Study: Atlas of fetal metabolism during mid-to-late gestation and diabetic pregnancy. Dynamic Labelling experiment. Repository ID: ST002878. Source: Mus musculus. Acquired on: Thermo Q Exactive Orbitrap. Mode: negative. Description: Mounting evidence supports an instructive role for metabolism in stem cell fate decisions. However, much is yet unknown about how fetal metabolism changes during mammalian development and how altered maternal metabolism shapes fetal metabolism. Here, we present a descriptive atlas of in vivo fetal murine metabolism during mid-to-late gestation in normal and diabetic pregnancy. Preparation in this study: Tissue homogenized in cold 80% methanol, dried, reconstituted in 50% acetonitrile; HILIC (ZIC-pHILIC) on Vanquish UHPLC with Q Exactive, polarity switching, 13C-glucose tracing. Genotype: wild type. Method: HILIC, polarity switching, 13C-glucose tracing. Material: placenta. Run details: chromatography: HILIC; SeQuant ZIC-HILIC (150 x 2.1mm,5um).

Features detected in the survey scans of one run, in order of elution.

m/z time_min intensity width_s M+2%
91.6369 15.34 2.2e4 37 -
670.7551 15.34 2.1e4 37 -
700.7545 15.34 1.8e4 30 -
83.0237 15.34 1.7e4 64 -
555.8026 15.34 1.6e4 47 -
409.3564 15.34 1.6e4 30 -
437.8565 15.34 1.4e4 30 -
125.0958 15.34 1.3e4 247 -
942.6921 15.34 1.2e4 30 -
641.7759 15.40 3.6e4 34 -
103.4108 15.40 2.4e4 17 -
386.8797 15.40 1.9e4 27 -
608.7865 15.40 1.7e4 37 -
652.7873 15.45 2.2e5 31 -
449.8594 15.45 2.0e5 51 -
758.7513 15.45 1.7e5 31 13
489.8520 15.45 1.4e5 41 -
864.7154 15.45 1.1e5 27 -
526.8267 15.45 1.0e5 27 -
401.3685 15.45 9.8e4 27 -
613.2964 15.45 9.4e4 27 -
666.2783 15.45 9.0e4 20 -
560.3142 15.45 8.0e4 24 -
348.3865 15.45 7.6e4 31 -
772.2424 15.45 7.0e4 20 -
595.8159 15.45 6.1e4 31 -
399.8826 15.45 5.3e4 57 -
439.8615 15.45 2.8e4 20 -
73.9760 15.45 2.4e4 14 -
894.6992 15.45 1.9e4 17 -
224.0821 15.45 1.7e4 68 -
710.7726 15.45 1.5e4 14 -
89.0414 15.45 1.3e4 161 -
895.3654 15.51 1.5e5 17 -
860.0440 15.51 1.5e5 17 -
950.6831 15.51 1.4e5 20 -
838.0539 15.51 1.3e5 20 -
802.7334 15.51 1.2e5 20 -
789.4019 15.51 1.0e5 20 -
767.4108 15.51 9.9e4 17 -
732.0898 15.51 9.6e4 20 -
453.8488 15.51 9.2e4 31 -
633.2925 15.51 8.8e4 20 -
944.0176 15.51 8.6e4 17 -
368.3825 15.51 7.8e4 31 -
686.2748 15.51 7.3e4 20 -
710.2695 15.51 7.2e4 20 -
796.2376 15.51 6.8e4 20 -
743.2553 15.51 6.3e4 20 -
845.2208 15.51 6.0e4 20 -
739.2569 15.51 6.0e4 20 -
838.3883 15.51 5.6e4 14 -
860.3789 15.51 5.6e4 17 -
979.3387 15.51 5.6e4 17 -
763.2513 15.51 5.5e4 20 -
816.2337 15.51 5.4e4 20 -
898.2026 15.51 5.4e4 20 -
902.2020 15.51 5.1e4 17 -
873.7100 15.51 5.0e4 20 -
825.0571 15.51 5.0e4 17 -
701.7801 15.51 5.0e4 24 -
580.3107 15.51 4.9e4 20 -
767.7509 15.51 4.8e4 24 -
895.7003 15.51 4.8e4 17 -
314.8992 15.51 4.7e4 34 -
91.6375 15.51 4.7e4 17 -
134.9841 15.51 4.2e4 31 -
922.1986 15.51 4.0e4 17 -
392.8886 15.51 3.8e4 41 -
951.1850 15.51 3.6e4 17 -
955.1828 15.51 3.6e4 17 -
803.0666 15.51 3.6e4 17 -
79.8634 15.51 3.6e4 20 -
825.3912 15.51 3.5e4 14 -
838.7215 15.51 3.4e4 14 -
909.0317 15.51 3.4e4 14 -
103.4116 15.51 3.3e4 14 -
914.6917 15.51 3.1e4 17 -
869.2154 15.51 3.1e4 17 -
270.9417 15.51 2.8e4 14 -
648.1163 15.51 2.7e4 17 -
362.8901 15.51 2.6e4 51 -
979.6757 15.51 2.5e4 14 -
944.6851 15.51 2.5e4 14 -
305.9188 15.51 2.4e4 44 -
400.8392 15.51 2.2e4 27 -
169.1221 15.51 1.7e4 215 -
125.9795 15.51 1.5e4 31 -
286.9243 15.57 2.0e5 24 -
180.9595 15.57 1.7e5 17 -
908.7002 15.57 1.6e5 20 -
970.6796 15.57 1.5e5 27 -
873.3754 15.57 1.4e5 20 -
202.9514 15.57 1.3e5 17 -
983.6689 15.57 1.3e5 20 -
253.9263 15.57 1.2e5 17 -
383.8880 15.57 1.2e5 54 -
211.9518 15.57 1.1e5 17 -
293.9190 15.57 1.1e5 17 -
272.9211 15.57 1.1e5 17 -
683.4372 15.57 1.0e5 20 -
246.9416 15.57 1.0e5 21 -
754.0798 15.57 1.0e5 20 -
555.8235 15.57 8.5e4 31 -
966.0078 15.57 8.3e4 17 -
187.9541 15.57 8.2e4 17 -
256.9259 15.57 7.5e4 14 -
719.2604 15.57 6.9e4 20 -
82.9733 15.57 6.8e4 17 -
696.7680 15.57 6.2e4 17 -
359.8903 15.57 6.2e4 54 -
266.9285 15.57 5.7e4 68 -
326.9167 15.57 5.7e4 41 -
931.1884 15.57 5.7e4 17 -
878.2065 15.57 5.6e4 20 -
74.9950 15.57 5.2e4 21 -
792.2387 15.57 5.2e4 20 -
825.2240 15.57 4.9e4 20 -
124.0002 15.57 4.6e4 21 -
200.9562 15.57 4.2e4 24 -
100.0002 15.57 4.1e4 21 -
240.9489 15.57 4.1e4 68 -
690.2730 15.57 4.1e4 20 -
227.9467 15.57 4.0e4 17 -
190.9537 15.57 4.0e4 24 -
754.4148 15.57 3.9e4 17 -
931.3551 15.57 3.4e4 14 -
199.9542 15.57 3.4e4 17 -
683.7717 15.57 3.3e4 17 -
984.1704 15.57 3.1e4 17 -
789.7352 15.57 3.1e4 17 -
661.7892 15.57 3.1e4 24 -
465.8542 15.57 3.1e4 41 -
654.7878 15.57 2.9e4 27 -
70.3112 15.57 2.7e4 20 -
975.1790 15.57 2.7e4 17 -
637.2912 15.57 2.5e4 20 -
302.9192 15.57 2.5e4 17 -
81.9896 15.57 2.4e4 24 -
719.0937 15.57 2.2e4 17 -
255.9419 15.57 2.1e4 14 -
484.8487 15.57 2.1e4 40 -
527.3285 15.57 2.0e4 17 -
296.9184 15.57 2.0e4 44 -
468.8543 15.63 1.6e4 40 -
673.7637 15.68 1.4e5 11 -
693.7602 15.68 1.3e5 11 -
726.7454 15.68 1.1e5 11 -
746.7422 15.68 1.0e5 11 -
779.7280 15.68 9.5e4 11 -
799.7243 15.68 8.8e4 11 -
852.7080 15.68 7.6e4 27 -
885.6920 15.68 7.2e4 11 -
832.7103 15.68 7.1e4 11 -
905.6888 15.68 6.6e4 11 -
958.6708 15.68 5.2e4 14 -
938.6759 15.68 4.9e4 24 -
522.8044 15.74 2.2e5 10 -
375.8677 15.74 1.7e5 10 -
562.7970 15.74 1.7e5 10 -
355.8717 15.74 1.7e5 10 -
293.8980 15.74 1.4e5 14 -
178.9328 15.80 2.1e5 14 -
253.9054 15.80 1.1e5 10 -
206.9103 15.80 7.2e4 14 -
187.9331 15.80 5.5e4 14 -
246.9031 15.80 3.8e4 14 -
520.7286 15.85 1.3e5 10 -
602.6740 15.85 1.3e5 10 -
269.8795 15.85 9.7e4 14 -
325.8457 15.85 7.3e4 10 -
407.7910 15.85 7.0e4 10 -
200.9408 15.91 1.5e5 31 -
416.7627 15.91 1.4e5 27 -
116.9620 15.91 4.8e4 17 -
814.5234 15.91 2.3e4 20 -
420.7989 15.91 2.2e4 24 -
158.9489 15.91 1.7e4 27 -
301.8477 15.91 1.7e4 24 -
208.0968 15.91 1.6e4 27 -
357.8149 15.91 1.3e4 20 -
182.9301 15.97 2.2e5 27 -
285.8533 15.97 1.8e5 30 -
360.7963 15.97 1.6e5 30 -
552.6762 15.97 1.5e5 24 -
119.0002 15.97 1.5e5 20 -
125.9585 15.97 1.4e5 30 -
341.8194 15.97 1.1e5 27 -
596.6661 15.97 9.2e4 24 -
772.5334 15.97 9.1e4 20 63
320.8426 15.97 8.4e4 30 -
554.6742 15.97 7.4e4 24 -
479.7310 15.97 7.2e4 24 -
140.9382 15.97 6.5e4 27 -
458.7545 15.97 5.7e4 24 -
598.6645 15.97 5.3e4 20 -
203.9072 15.97 4.7e4 27 -
674.6406 15.97 4.7e4 13 -
161.9560 15.97 4.3e4 24 -
287.8514 15.97 4.3e4 27 -
704.5767 15.97 3.8e4 13 -
256.8692 15.97 3.7e4 13 -
314.8502 15.97 3.6e4 24 -
696.6221 15.97 3.4e4 17 -
874.4870 15.97 3.3e4 13 -
238.8966 15.97 3.2e4 27 -
706.5625 15.97 3.1e4 13 -
310.8373 15.97 3.1e4 13 -
97.9635 15.97 3.1e4 20 -
270.8480 15.97 2.8e4 27 -
563.6752 15.97 2.8e4 20 -
343.8174 15.97 2.7e4 24 -
150.9581 15.97 2.5e4 20 -
950.4362 15.97 2.4e4 13 -
84.0077 15.97 2.3e4 54 -
362.7944 15.97 2.2e4 24 -
481.7281 15.97 2.2e4 17 -
184.9282 15.97 2.1e4 20 -
160.9426 15.97 2.1e4 17 -
159.0051 15.97 2.1e4 17 -
914.4419 15.97 2.1e4 13 -
322.8405 15.97 1.8e4 20 -
139.9798 15.97 1.7e4 13 -
658.6668 15.97 1.7e4 17 -
134.9242 15.97 1.4e4 17 -
196.9049 15.97 1.3e4 14 -
141.9723 16.02 2.1e5 20 -
254.8709 16.02 2.0e5 17 -
474.7281 16.02 1.8e5 20 -
97.9824 16.02 1.7e5 20 -
298.8607 16.02 1.6e5 17 -
74.9664 16.02 1.6e5 20 -
634.6216 16.02 1.5e5 20 -
338.8142 16.02 1.5e5 17 -
436.7725 16.02 1.5e5 20 -
303.8252 16.02 1.4e5 17 -
210.8808 16.02 1.4e5 17 -
568.6498 16.02 1.4e5 20 -
612.6397 16.02 1.4e5 20 -
240.8566 16.02 1.4e5 17 -
650.5957 16.02 1.3e5 17 -
439.7388 16.02 1.1e5 20 -
652.5936 16.02 1.1e5 13 -
570.6482 16.02 9.8e4 17 -
614.6381 16.02 9.0e4 13 -
219.8811 16.02 8.3e4 13 -
476.7262 16.02 8.0e4 20 -
359.7916 16.02 7.9e4 17 -
98.9472 16.02 7.4e4 17 -
495.7051 16.02 7.3e4 17 -
218.9129 16.02 6.7e4 17 -
141.9534 16.02 6.3e4 27 -
577.6505 16.02 6.3e4 13 -
392.7832 16.02 6.3e4 20 -
788.5072 16.02 6.1e4 13 -
910.4449 16.02 5.7e4 17 -
574.6839 16.02 5.7e4 17 -
296.8228 16.02 5.5e4 13 -
174.9228 16.02 5.4e4 17 -
536.7281 16.02 5.3e4 17 -
438.7702 16.02 5.3e4 17 -
401.7830 16.02 5.2e4 17 -
378.7679 16.02 5.1e4 17 -
81.9687 16.02 5.1e4 30 -
516.6799 16.02 5.1e4 17 -
790.5051 16.02 5.0e4 13 -
115.9742 16.02 4.8e4 13 -
750.5512 16.02 4.8e4 13 -
912.4422 16.02 4.6e4 17 -
712.5961 16.02 4.4e4 13 -
690.5871 16.02 4.4e4 20 -
441.7367 16.02 4.4e4 17 -
872.4900 16.02 4.3e4 17 -
434.7344 16.02 4.1e4 17 -
928.4176 16.02 4.1e4 13 -
100.9633 16.02 4.0e4 20 -
926.4186 16.02 3.9e4 13 -
179.9283 16.02 3.8e4 13 -
752.5501 16.02 3.7e4 13 73
692.5860 16.02 3.6e4 17 -
300.8586 16.02 3.5e4 13 -
830.4990 16.02 3.5e4 13 -
497.7029 16.02 3.4e4 13 -
317.8219 16.02 3.3e4 13 -
890.4619 16.02 3.2e4 13 -
539.6944 16.02 3.2e4 13 -
376.8092 16.02 3.2e4 27 -
828.5003 16.02 3.1e4 17 -
150.9456 16.02 3.1e4 20 -
579.6492 16.02 3.1e4 13 -
212.8789 16.02 3.1e4 13 -
576.6824 16.02 3.0e4 13 -
366.7936 16.02 3.0e4 13 -
714.5932 16.02 2.9e4 13 -
708.5601 16.02 2.6e4 13 -
844.4753 16.02 2.5e4 13 -
222.0196 16.02 2.5e4 24 -
654.5920 16.02 2.5e4 13 -
394.7807 16.02 2.5e4 13 -
232.9043 16.02 2.4e4 20 -
460.7523 16.02 2.3e4 24 -
636.6838 16.02 2.3e4 13 -
195.9408 16.02 2.3e4 13 -
616.6361 16.02 2.1e4 13 -
572.6463 16.02 2.0e4 13 -
968.4104 16.02 2.0e4 13 -
538.7260 16.02 1.9e4 13 -
455.7337 16.02 1.8e4 13 -
699.5882 16.02 1.8e4 13 -
498.7083 16.08 1.3e5 24 -
636.6196 16.08 9.2e4 20 -
423.7650 16.08 8.2e4 24 -
561.6765 16.08 6.4e4 20 -
894.4707 16.08 5.7e4 20 -
734.5786 16.08 4.5e4 17 -
888.4640 16.08 3.3e4 13 -
812.5222 16.08 2.7e4 17 -
638.6186 16.08 2.5e4 17 -
617.6424 16.08 2.4e4 13 -
144.9531 16.08 2.4e4 24 -
834.5355 16.08 2.4e4 13 -
698.6206 16.08 2.3e4 17 -
696.5894 16.08 2.1e4 17 -
546.6717 16.08 1.8e4 17 -
556.6721 16.08 1.8e4 17 -
776.5309 16.08 1.7e4 13 -
108.0204 16.08 1.6e4 247 -
130.0496 16.08 1.1e4 426 -
896.4689 16.14 5.3e4 20 -
756.5593 16.14 5.1e4 20 -
674.6134 16.14 4.2e4 20 -
425.7629 16.14 2.6e4 24 -
530.6971 16.14 2.6e4 24 -
856.5151 16.14 2.6e4 20 -
500.7068 16.14 2.3e4 20 -
558.7104 16.14 2.1e4 17 -
418.7608 16.14 2.0e4 17 -
523.7208 16.14 1.9e4 17 -
415.7679 16.14 1.6e4 20 -
359.8018 16.14 1.5e4 24 -
194.9357 16.14 1.5e4 24 -
618.6480 16.19 1.2e5 24 -
482.7341 16.19 9.1e4 13 -
602.6740 16.19 8.8e4 13 -
718.6045 16.19 3.4e4 24 -
442.7804 16.19 2.3e4 27 -
253.1439 16.19 1.4e4 123 -
235.1205 16.25 1.5e5 157 -
269.8795 16.25 1.1e5 17 -
520.7286 16.25 1.1e5 10 -
344.8221 16.25 9.2e4 14 -
325.8457 16.25 8.3e4 14 -
407.7910 16.25 8.3e4 13 -
400.7886 16.25 8.1e4 17 -
391.8174 16.25 8.0e4 14 -
447.7835 16.25 5.2e4 14 -
292.1913 16.25 2.7e4 167 -
235.1329 16.25 2.2e4 109 -
207.1380 16.25 1.7e4 160 -
178.0532 16.25 1.6e4 35 -
192.9145 16.25 1.6e4 34 -
195.0500 16.25 1.2e4 99 -
118.0398 16.25 9.6e3 109 -
488.7809 16.31 1.1e5 14 -
375.8434 16.31 8.2e4 14 -
309.8719 16.31 8.2e4 14 -
262.8772 16.31 7.4e4 17 -
328.8484 16.31 5.8e4 17 -
368.8408 16.31 4.1e4 14 -
187.9332 16.31 3.5e4 28 -
594.7444 16.31 3.0e4 14 -
222.9227 16.31 2.4e4 14 -
304.8690 16.31 2.4e4 14 -
250.9180 16.31 1.5e4 48 -
124.0061 16.31 1.5e4 170 -
180.9309 16.31 1.1e4 17 -
184.1080 16.31 1.1e4 51 -
432.8144 16.36 2.2e5 14 -
178.9329 16.36 1.9e5 24 -
293.8981 16.36 1.2e5 34 -
472.8069 16.36 1.0e5 17 -
253.9054 16.36 8.7e4 24 -
538.7775 16.36 5.6e4 17 -
393.9558 16.36 3.9e4 66 -
415.8361 16.36 3.5e4 14 -
578.7708 16.36 3.0e4 14 -
434.8121 16.36 3.0e4 14 -
282.9025 16.36 2.9e4 17 -
327.9843 16.36 2.8e4 65 -
481.8066 16.36 2.7e4 18 -
466.8020 16.36 2.1e4 14 -
388.8648 16.36 2.0e4 45 -
328.8877 16.36 2.0e4 38 -
109.9846 16.36 1.9e4 103 -
322.8927 16.36 1.6e4 86 -
514.7715 16.36 1.6e4 18 -
240.8891 16.36 1.5e4 89 -
256.9254 16.36 1.4e4 86 -
404.8379 16.36 1.3e4 65 -
280.8817 16.36 1.1e4 82 -
